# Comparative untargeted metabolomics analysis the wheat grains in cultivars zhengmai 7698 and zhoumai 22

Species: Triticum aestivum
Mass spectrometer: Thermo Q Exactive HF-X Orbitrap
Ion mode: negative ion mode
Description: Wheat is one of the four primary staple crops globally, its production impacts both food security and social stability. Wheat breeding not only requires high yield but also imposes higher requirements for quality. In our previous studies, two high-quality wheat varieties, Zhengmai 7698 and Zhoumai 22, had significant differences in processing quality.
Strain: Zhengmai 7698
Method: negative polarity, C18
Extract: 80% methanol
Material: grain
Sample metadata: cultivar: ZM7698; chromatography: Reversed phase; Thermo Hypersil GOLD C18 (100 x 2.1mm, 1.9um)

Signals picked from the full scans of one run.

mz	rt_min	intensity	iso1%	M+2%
133.0493	1.67	1.3e6	-	-
440.0259	1.67	1.2e6	-	-
779.2084	1.68	1.5e6	-	-
425.0612	1.68	1.1e6	-	-
737.7383	1.68	1.0e6	-	-
529.0492	1.69	1.1e6	-	-
133.0165	1.72	6.9e6	-	-
135.0174	1.72	3.9e6	-	-
133.0080	1.72	3.4e6	-	-
252.9636	1.72	2.5e6	-	-
289.0179	1.73	8.0e6	9	-
201.0011	1.73	2.8e6	-	-
222.9833	1.73	2.2e6	-	-
232.9389	1.73	1.8e6	-	-
216.9663	1.73	1.7e6	-	-
133.0085	1.74	5.8e6	-	-
133.0201	1.74	3.2e6	-	-
347.0233	1.74	1.3e6	-	-
141.0184	1.75	1.8e6	-	-
164.9468	1.76	1.0e6	-	-
557.0810	1.77	1.9e6	25	-
623.1126	1.77	1.4e6	-	-
144.9909	1.78	1.6e6	-	-
621.1890	1.78	1.1e6	-	-
685.1426	1.78	1.0e6	-	-
414.0436	1.80	1.1e6	-	-
619.1741	1.81	4.9e6	23	-
701.1923	1.87	5.5e6	28	35
337.0780	1.87	5.2e6	14	-
763.1851	1.87	3.5e6	30	9
733.2034	1.87	2.9e6	32	-
779.2087	1.87	2.6e6	32	-
603.1786	1.87	2.3e6	25	-
145.0133	1.87	1.9e6	-	-
362.0511	1.87	1.8e6	13	-
687.1974	1.87	1.7e6	26	-
122.0237	1.88	1.9e6	-	-
781.2267	1.88	1.6e6	26	-
719.1343	1.88	1.0e6	30	-
509.1991	1.89	2.9e6	22	-
540.0544	1.89	1.8e6	19	-
463.1940	1.89	1.3e6	22	-
445.1832	1.90	2.3e6	23	-
499.1706	1.90	1.3e6	23	36
188.0560	1.91	3.2e6	8	-
158.0451	1.91	1.5e6	-	-
144.0769	1.92	3.8e6	6	6
218.0667	1.93	1.1e6	-	-
457.1206	1.93	1.1e6	-	-
182.9905	1.94	3.0e6	7	-
173.0449	1.95	2.7e6	-	-
111.0077	1.96	7.4e6	-	-
827.2689	1.96	4.0e6	33	11
191.0152	1.97	2.9e6	-	-
167.0204	2.00	1.5e6	-	-
129.0183	2.01	6.1e6	-	-
359.9962	2.01	3.8e6	-	-
404.0437	2.01	2.3e6	12	-
344.0326	2.01	1.8e6	11	13
396.0461	2.01	1.8e6	15	-
426.0237	2.01	1.7e6	-	-
390.0294	2.01	1.7e6	-	-
288.0662	2.01	1.6e6	-	-
254.0783	2.01	1.5e6	-	-
358.9884	2.01	1.2e6	-	-
635.1435	2.01	1.2e6	25	-
350.0405	2.01	1.1e6	-	-
228.0988	2.01	1.1e6	-	-
520.0861	2.02	1.7e6	19	-
159.0291	2.04	3.3e6	-	-
157.0108	2.04	1.7e6	-	-
146.9378	2.07	1.9e6	-	-
162.8383	2.07	1.5e6	-	-
190.9281	2.08	5.4e6	-	-
191.0693	2.08	1.4e6	-	-
191.0289	2.09	2.4e6	-	-
203.0194	2.10	3.1e6	9	-
249.0551	2.10	1.8e6	14	-
160.8412	2.10	1.5e6	-	-
191.0398	2.15	1.2e6	-	-
130.0500	2.16	2.2e6	-	-
141.0184	2.17	1.8e6	8	-
190.9734	2.17	1.5e6	-	-
190.8825	2.17	1.1e6	-	-
191.0307	2.18	2.5e6	-	-
204.0873	2.20	4.1e6	9	-
280.9892	2.22	5.3e6	10	-
213.0014	2.22	5.0e6	8	-
274.9724	2.22	1.8e6	9	-
112.0110	2.22	1.7e6	14	-
290.9453	2.22	1.3e6	-	-
269.0703	2.22	1.3e6	-	-
427.0108	2.23	4.6e6	13	-
289.9369	2.23	3.3e6	-	-
310.9693	2.23	2.1e6	12	39
234.9838	2.23	1.8e6	-	-
312.9268	2.23	1.4e6	-	-
248.9783	2.23	1.2e6	-	-
259.0073	2.24	4.0e6	-	-
235.0458	2.24	2.2e6	11	-
